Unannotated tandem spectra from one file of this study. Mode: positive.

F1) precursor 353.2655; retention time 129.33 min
M/Z: 90.9791,80.9474,353.2684,60.0524,90.0890,173.1280,308.2641,73.0827,158.9667,232.8827,239.0169
abundance: 1.000,0.552,0.342,0.226,0.207,0.204,0.137,0.119,0.113,0.086,0.061

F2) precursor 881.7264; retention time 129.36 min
M/Z: 599.4957,103.0388,501.4326,83.0844,465.3546,336.9299,175.1451,288.9255,184.0708,337.8985,543.4415,156.9879,627.5321,603.5350,235.2393,601.5011,799.6844,226.9510,261.2200,505.4265,415.3495,699.7938,247.2373,877.3610,437.3638,655.5580,811.6925,864.7460
abundance: 1.000,0.566,0.534,0.528,0.486,0.432,0.404,0.355,0.335,0.312,0.306,0.305,0.285,0.255,0.253,0.248,0.236,0.227,0.193,0.164,0.163,0.155,0.148,0.147,0.139,0.131,0.130,0.114

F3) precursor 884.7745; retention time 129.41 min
M/Z: 884.7722,680.7419,815.7317,90.9798,791.9519,601.5005,537.4810,589.4995,447.8922,670.6276,792.7430,226.9429,724.9641
abundance: 1.000,0.462,0.381,0.358,0.339,0.328,0.225,0.155,0.112,0.079,0.077,0.063,0.048

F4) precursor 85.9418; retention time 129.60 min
M/Z: 57.9360,69.0688,58.0641,41.0361,43.0545,44.0481,56.9343
abundance: 1.000,0.467,0.451,0.366,0.360,0.260,0.255

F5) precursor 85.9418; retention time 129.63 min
M/Z: 41.0382,57.9375,43.0191,58.0657,69.0683,44.0132,68.0485,43.0539,53.9400
abundance: 1.000,0.710,0.699,0.697,0.661,0.569,0.370,0.297,0.282

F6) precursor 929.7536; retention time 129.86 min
M/Z: 929.7484,46.0658,47.0698,74.0957,625.5082,833.7073,226.9458,601.5206,201.1603,603.5391,648.9958,906.8188,568.8348,832.0319,418.9375,875.0688,548.1978
abundance: 1.000,0.500,0.171,0.078,0.070,0.070,0.057,0.047,0.041,0.039,0.038,0.038,0.034,0.032,0.031,0.030,0.026

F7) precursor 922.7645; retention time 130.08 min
M/Z: 603.5394,623.5020,285.2183,135.1151,905.7571,601.5161,267.2072,149.0963,287.2353,125.0944,214.1633,604.5438,263.2311,80.0485,641.5192,625.5137,565.9530,906.7559,602.5187,575.4992,90.9761,627.4803,319.9296,363.2858,582.8849,650.8665,787.1581,657.2153
abundance: 1.000,0.874,0.726,0.574,0.555,0.363,0.353,0.349,0.342,0.249,0.232,0.232,0.229,0.220,0.217,0.206,0.201,0.184,0.179,0.179,0.175,0.173,0.171,0.171,0.161,0.158,0.158,0.158

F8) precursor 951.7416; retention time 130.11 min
M/Z: 951.7406,46.0645,70.0632,481.2301,920.6098,600.8322,886.6453,288.9127,576.7056,422.8722,906.0579,818.9747,631.8347,706.6657,934.7896,746.7032,72.0797,749.0082
abundance: 1.000,0.207,0.101,0.071,0.058,0.051,0.045,0.042,0.042,0.039,0.034,0.028,0.026,0.025,0.022,0.014,0.012,0.009

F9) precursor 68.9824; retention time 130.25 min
M/Z: 42.0335,52.9399,41.0377
abundance: 1.000,0.300,0.184

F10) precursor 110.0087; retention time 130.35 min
M/Z: 68.9840,65.0378,41.0392,93.0469,53.9392,82.0642,66.0169
abundance: 1.000,0.539,0.506,0.431,0.292,0.182,0.096

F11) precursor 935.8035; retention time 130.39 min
M/Z: 935.7972,805.5926,843.9301,887.6899,472.8880,125.0908,623.4802,655.5594,917.6941,648.5081,216.9238,430.9169,813.7859,556.2686,566.8730,362.9304,634.8715,184.0682,887.3286,930.6693,653.7161,806.5791,472.9295
abundance: 1.000,0.056,0.053,0.044,0.044,0.037,0.036,0.035,0.029,0.026,0.023,0.021,0.021,0.021,0.019,0.016,0.013,0.012,0.009,0.008,0.008,0.007,0.005

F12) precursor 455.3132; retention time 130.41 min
M/Z: 455.3140,319.7914,172.9244,283.1467,169.1359,381.7758,46.0639,363.8649,413.8330,74.0928,202.8673,363.7861,321.7574,241.0577,364.7888,337.1961,318.7883,195.1372
abundance: 1.000,0.171,0.113,0.081,0.078,0.071,0.057,0.056,0.052,0.041,0.041,0.040,0.025,0.024,0.021,0.020,0.014,0.013

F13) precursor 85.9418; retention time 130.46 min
M/Z: 41.0393,44.0503,58.0646,69.0682,57.9353,44.0117,51.9401,40.9688
abundance: 1.000,0.642,0.525,0.222,0.202,0.087,0.080,0.077

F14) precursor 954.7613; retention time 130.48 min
M/Z: 74.0967,954.7583,100.1133,322.9474,921.6558
abundance: 1.000,0.721,0.110,0.056,0.052

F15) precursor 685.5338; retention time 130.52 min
M/Z: 431.0687,631.7754,345.9128,645.6011,223.0648,221.0823,317.2012,430.0843,618.2537,585.7554,622.2061,413.8668,610.3687,573.4908,413.8943,64.9746,356.3426,418.3141,430.7164,481.8934,350.8887,356.0604,341.0185,565.2262,208.0277,676.9712,480.8862
abundance: 1.000,0.856,0.779,0.758,0.686,0.606,0.604,0.594,0.594,0.573,0.532,0.479,0.421,0.313,0.263,0.251,0.239,0.214,0.213,0.213,0.192,0.190,0.141,0.133,0.124,0.078,0.069

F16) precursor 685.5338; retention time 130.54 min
M/Z: 221.0806,431.0808,189.1582,147.0606,509.9136,430.0964,429.0908,281.0401,120.0889,617.1151,317.2010,683.5811,549.8790,64.9773,430.1382,221.1399,369.2115,222.0899,344.8889,414.8640,641.0183,395.3372
abundance: 1.000,0.762,0.599,0.564,0.516,0.444,0.257,0.246,0.237,0.186,0.185,0.176,0.121,0.093,0.084,0.083,0.073,0.070,0.069,0.069,0.056,0.049

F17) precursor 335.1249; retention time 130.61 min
M/Z: 92.0579,318.0110,226.0793,90.9761,133.9806,256.8654,278.6924,333.1473,335.1235,82.9420,318.0623
abundance: 1.000,0.896,0.663,0.657,0.439,0.341,0.325,0.281,0.182,0.082,0.069

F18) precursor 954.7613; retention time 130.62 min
M/Z: 954.7607,74.0971,100.1138,430.9115,864.3865,145.0997
abundance: 1.000,0.996,0.106,0.055,0.052,0.043

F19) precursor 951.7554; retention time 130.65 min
M/Z: 951.7482,46.0651,396.8475,226.9484,553.8077,612.8180,596.2014,627.5146,670.5659,505.4201,158.9624,889.4454,685.1968,466.8680,765.9576,576.5154,611.8852,623.5119,161.9761,628.5247,642.6209,917.4894,396.9241,747.7854
abundance: 1.000,0.414,0.357,0.338,0.171,0.156,0.117,0.096,0.095,0.092,0.079,0.072,0.071,0.068,0.066,0.065,0.050,0.036,0.035,0.034,0.032,0.031,0.028,0.026

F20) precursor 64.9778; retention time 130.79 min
M/Z: 64.9268,64.9520
abundance: 1.000,0.052

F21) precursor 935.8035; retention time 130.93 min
M/Z: 935.7975,161.1302,465.2139,594.8176,130.1537,226.9447,843.9536,847.4992,903.4202,303.8948,508.6214,818.7365,735.0828,799.9720,85.0998,472.8817,934.1935,812.4977,582.2610,428.9279
abundance: 1.000,0.042,0.039,0.037,0.031,0.029,0.027,0.025,0.024,0.019,0.014,0.013,0.011,0.011,0.010,0.009,0.008,0.008,0.007,0.005

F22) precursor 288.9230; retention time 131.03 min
M/Z: 90.9769,45.0344,126.8721,246.1849,178.8690,84.9371,202.2134,57.0714,243.1197,147.1136
abundance: 1.000,0.216,0.179,0.177,0.116,0.115,0.097,0.094,0.091,0.073

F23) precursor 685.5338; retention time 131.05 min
M/Z: 685.5430,423.1302,445.1181,355.0675,158.9642,369.3578,341.0143,326.9943,429.0790,539.2985,650.9517,481.8706,104.1017,342.0249,585.7477,430.0750,431.0845,147.0638,341.8603,480.9265,355.1162,369.4190
abundance: 1.000,0.354,0.307,0.287,0.247,0.215,0.203,0.194,0.178,0.142,0.111,0.094,0.083,0.078,0.067,0.057,0.034,0.028,0.019,0.017,0.016,0.014

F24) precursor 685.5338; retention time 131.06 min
M/Z: 685.5400,355.0715,370.3497,402.0072,400.9877,430.0897,649.6640,480.9846,525.7912,429.0944,378.9169,625.7297,277.8954,296.1053,431.0790,665.9905,673.3598,430.0165,611.2692,341.0059,589.6680,621.9669,531.8187,507.7354,355.1560
abundance: 1.000,0.404,0.348,0.329,0.265,0.210,0.205,0.190,0.190,0.186,0.179,0.144,0.113,0.109,0.087,0.076,0.072,0.068,0.064,0.056,0.055,0.044,0.031,0.023,0.017

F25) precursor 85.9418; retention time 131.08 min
M/Z: 41.0392,69.0689,42.0350,57.0577,57.9347,57.9426,44.0497
abundance: 1.000,0.194,0.181,0.169,0.164,0.152,0.055

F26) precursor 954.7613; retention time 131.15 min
M/Z: 954.7560,74.0966,100.1110,949.3153,131.0818,842.8300,615.8515,73.0827,852.9218,650.5068
abundance: 1.000,0.311,0.026,0.025,0.025,0.021,0.019,0.017,0.016,0.015

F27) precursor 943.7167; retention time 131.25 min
M/Z: 943.7158,323.1958,158.9594,226.9556,914.9926,616.4882,535.8066,807.5541,539.0794,876.9911,939.3786,740.7285,365.0144,318.1855
abundance: 1.000,0.073,0.039,0.037,0.036,0.033,0.018,0.018,0.012,0.011,0.009,0.009,0.007,0.006

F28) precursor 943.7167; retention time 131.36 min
M/Z: 943.7103,226.9530,811.5461,765.4507,662.8079,834.4545,671.8737,566.8729,95.0843,825.6722,670.8882,938.3306,911.4354,750.5797,274.3069,523.1391,801.6978,625.5186,847.0338,718.3503,319.2336
abundance: 1.000,0.107,0.071,0.053,0.044,0.035,0.031,0.031,0.030,0.029,0.024,0.024,0.022,0.020,0.019,0.018,0.016,0.013,0.012,0.010,0.006

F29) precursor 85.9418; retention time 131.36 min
M/Z: 58.0663,69.0696,41.0404,53.0397,40.9690,56.9419,44.0488,67.9342,57.9335,44.0136,58.0895
abundance: 1.000,0.624,0.515,0.464,0.411,0.403,0.391,0.390,0.194,0.154,0.055

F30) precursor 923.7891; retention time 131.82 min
M/Z: 855.7294,923.7859,575.5014,576.5049,58.0736,578.5211,650.5115,187.1128,624.5020,649.5150,906.7690,856.7284,622.4810,285.2127,171.1140,606.7832,123.1152,121.0995,854.7135,111.0771,40.9614,514.9169,604.5463,228.9570,145.0964,667.5349,417.0485,577.5157
abundance: 1.000,0.750,0.631,0.499,0.288,0.256,0.239,0.209,0.185,0.171,0.161,0.154,0.137,0.136,0.135,0.129,0.126,0.125,0.121,0.100,0.098,0.079,0.075,0.072,0.065,0.062,0.057,0.056

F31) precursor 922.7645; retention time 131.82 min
M/Z: 854.7251,575.4974,577.5162,649.5130,855.7211,578.5182,226.9489,287.2320,270.9151,650.5151,603.5381,369.3487,199.1452,121.1025,625.5059,135.1163,621.4953,497.3561,107.0837,853.7194,147.1147,866.9875,624.4974,129.0697
abundance: 1.000,0.294,0.284,0.175,0.126,0.122,0.114,0.099,0.069,0.068,0.064,0.063,0.062,0.062,0.061,0.058,0.058,0.054,0.051,0.051,0.047,0.045,0.044,0.044

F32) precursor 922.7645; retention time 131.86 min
M/Z: 854.7253,922.7698,577.5196,575.5022,621.4890,855.7255,603.5343,649.5234,853.7304,625.5094,311.2389,314.2773,229.1549,243.1716,187.1417,131.0863,578.5157,627.5294,339.2802,176.1123,229.1956,623.4971,205.1909,672.1285
abundance: 1.000,0.279,0.248,0.193,0.139,0.103,0.093,0.071,0.069,0.067,0.064,0.063,0.057,0.056,0.055,0.054,0.054,0.051,0.050,0.044,0.042,0.042,0.042,0.040

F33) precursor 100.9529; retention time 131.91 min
M/Z: 72.9369,55.9347,44.0503,56.9431
abundance: 1.000,0.204,0.117,0.046

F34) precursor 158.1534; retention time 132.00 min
M/Z: 57.9347,98.9606,96.9358,46.0295,52.9475,57.0691,126.9646,77.0403,68.9421,130.0638,97.9372
abundance: 1.000,0.435,0.306,0.258,0.143,0.088,0.073,0.072,0.065,0.063,0.060

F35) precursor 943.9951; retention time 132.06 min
M/Z: 943.9893,74.0968,226.9474,61.0853,739.8433,808.5735,349.0340,559.8655,100.1102,859.7175,743.5682,672.7654,670.7617,467.8954,557.0892,101.1156
abundance: 1.000,0.148,0.129,0.075,0.068,0.054,0.045,0.045,0.043,0.030,0.027,0.022,0.018,0.015,0.014,0.011

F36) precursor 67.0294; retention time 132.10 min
M/Z: 67.0302,40.0175,41.0379
abundance: 1.000,0.312,0.122

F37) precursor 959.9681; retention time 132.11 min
M/Z: 891.7445,46.0651,130.1617,424.8985,780.5611,860.3916,959.9770,925.8108,729.7281,226.9447,327.2218,578.8150,691.4669,603.8471,746.7709,692.4529,710.8010,937.5449,353.7900,782.5627,721.5684,824.9637,779.5388
abundance: 1.000,0.750,0.717,0.574,0.542,0.442,0.436,0.314,0.288,0.266,0.236,0.233,0.228,0.184,0.179,0.175,0.129,0.088,0.078,0.071,0.061,0.055,0.044

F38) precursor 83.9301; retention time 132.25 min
M/Z: 42.0348,51.9402,55.0536,43.0544,56.9428,56.0488,40.0274,55.9446,67.0547,56.0567,41.0399,57.0708,54.9394
abundance: 1.000,0.771,0.639,0.383,0.279,0.270,0.258,0.225,0.171,0.138,0.118,0.110,0.073

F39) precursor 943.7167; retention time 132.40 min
M/Z: 943.7135,74.0971,46.0654,876.5998,834.5699,831.0284,362.9249,807.7464,661.8547,557.4650,897.2695,665.2158,233.1715,898.9763
abundance: 1.000,0.110,0.078,0.057,0.051,0.036,0.036,0.034,0.033,0.025,0.019,0.011,0.009,0.007

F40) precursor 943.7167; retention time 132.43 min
M/Z: 943.7133,844.8097,74.0962,90.9765,114.0621,807.5637,226.9443,60.0816,497.1539,663.6036,317.0187,883.0969,673.4801,562.2469,875.7030,57.0633,844.8709,365.2066
abundance: 1.000,0.069,0.065,0.063,0.050,0.046,0.045,0.043,0.042,0.033,0.020,0.020,0.017,0.016,0.014,0.010,0.007,0.007

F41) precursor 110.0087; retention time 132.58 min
M/Z: 68.9822,68.0503,81.9354,69.0738
abundance: 1.000,0.161,0.088,0.075

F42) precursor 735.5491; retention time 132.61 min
M/Z: 735.5511,74.0953,367.2182,609.6553,100.1122,667.8418,143.0294,323.1653,220.9326,443.0104,599.7394,394.9052,665.5232,369.3463,622.0815,687.6670,703.4401,625.7189,639.7122,445.0513,503.5365,531.8005,463.8002
abundance: 1.000,0.218,0.122,0.102,0.100,0.071,0.068,0.064,0.052,0.049,0.045,0.045,0.042,0.039,0.035,0.027,0.026,0.021,0.017,0.014,0.013,0.013,0.013

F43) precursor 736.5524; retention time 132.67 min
M/Z: 74.0964,736.5571,100.1125,40.9619,589.0725,158.9588,705.2534,668.0216,226.9487,311.1970,101.1112
abundance: 1.000,0.819,0.306,0.118,0.100,0.098,0.089,0.066,0.066,0.055,0.054

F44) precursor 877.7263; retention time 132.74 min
M/Z: 877.7222,46.0658,573.4928,621.4753,790.6013
abundance: 1.000,0.554,0.032,0.030,0.022

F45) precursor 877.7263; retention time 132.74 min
M/Z: 877.7258,46.0657,47.0635,573.4845
abundance: 1.000,0.774,0.031,0.031

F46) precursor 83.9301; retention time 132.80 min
M/Z: 41.0403,55.0548,43.0377,42.0424,42.0347,57.0577,55.9446,67.9356,43.0547,54.9371,56.0536,56.9397,51.9386,57.0711,44.0517
abundance: 1.000,0.868,0.690,0.489,0.408,0.361,0.299,0.245,0.242,0.239,0.083,0.076,0.073,0.045,0.041

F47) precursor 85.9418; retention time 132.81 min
M/Z: 57.9356,58.0652,44.0137,44.0501,69.0686,41.0390,40.9688
abundance: 1.000,0.757,0.450,0.392,0.266,0.138,0.137

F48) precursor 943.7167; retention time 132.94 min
M/Z: 943.7145,74.0961,226.9508,942.0018,100.1128,517.7924,762.7179,875.9215,689.0069,774.3965,883.4589,347.2187,601.0389,672.1352,739.7015,603.7867,808.5848,517.8395,897.6450,353.2707,625.3038
abundance: 1.000,0.082,0.065,0.059,0.056,0.045,0.031,0.025,0.022,0.019,0.019,0.018,0.018,0.012,0.011,0.010,0.009,0.008,0.007,0.006,0.005

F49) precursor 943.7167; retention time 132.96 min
M/Z: 943.7153,74.0978,136.0457,64.9772,301.2105,559.8373,452.9592,200.9486,807.5828,807.7460,875.0248,158.9600,603.8187,226.9483,875.6110,883.7734,659.8222,280.8946,808.5949,100.1096,306.8933,347.8858,739.7552,672.7806,787.4319,620.0928,467.1371,631.5188
abundance: 1.000,0.110,0.063,0.058,0.053,0.040,0.038,0.037,0.031,0.031,0.025,0.023,0.023,0.022,0.021,0.021,0.020,0.017,0.016,0.015,0.014,0.014,0.013,0.010,0.010,0.008,0.008,0.006

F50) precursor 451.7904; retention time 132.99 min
M/Z: 316.7932,90.9776,112.0770,119.0869,64.9779,361.7926,88.9751,334.1319,378.7378,406.7870,317.7916,316.2548,110.0581,369.2994,118.1201,405.8547,402.4680,113.1316,245.1491,318.0264,74.0953,317.1263,150.0269,271.7980,376.7875,314.8082,352.0948,373.7904
abundance: 1.000,0.675,0.397,0.271,0.261,0.244,0.210,0.187,0.183,0.172,0.154,0.149,0.148,0.144,0.136,0.130,0.129,0.125,0.119,0.103,0.099,0.092,0.089,0.077,0.071,0.070,0.064,0.056

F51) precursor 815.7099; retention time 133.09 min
M/Z: 815.7062,312.9475,57.0686,573.4879,226.9520,537.4815,90.9766,795.4197,578.5240,400.0262,398.9134,581.6982,158.9677,720.4764,637.0627,466.7989,334.9508,433.8758
abundance: 1.000,0.068,0.065,0.061,0.050,0.043,0.042,0.039,0.038,0.031,0.025,0.025,0.023,0.018,0.015,0.012,0.008,0.007

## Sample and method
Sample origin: Homo sapiens
MS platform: 6545 Q-TOF LC/MS
Study: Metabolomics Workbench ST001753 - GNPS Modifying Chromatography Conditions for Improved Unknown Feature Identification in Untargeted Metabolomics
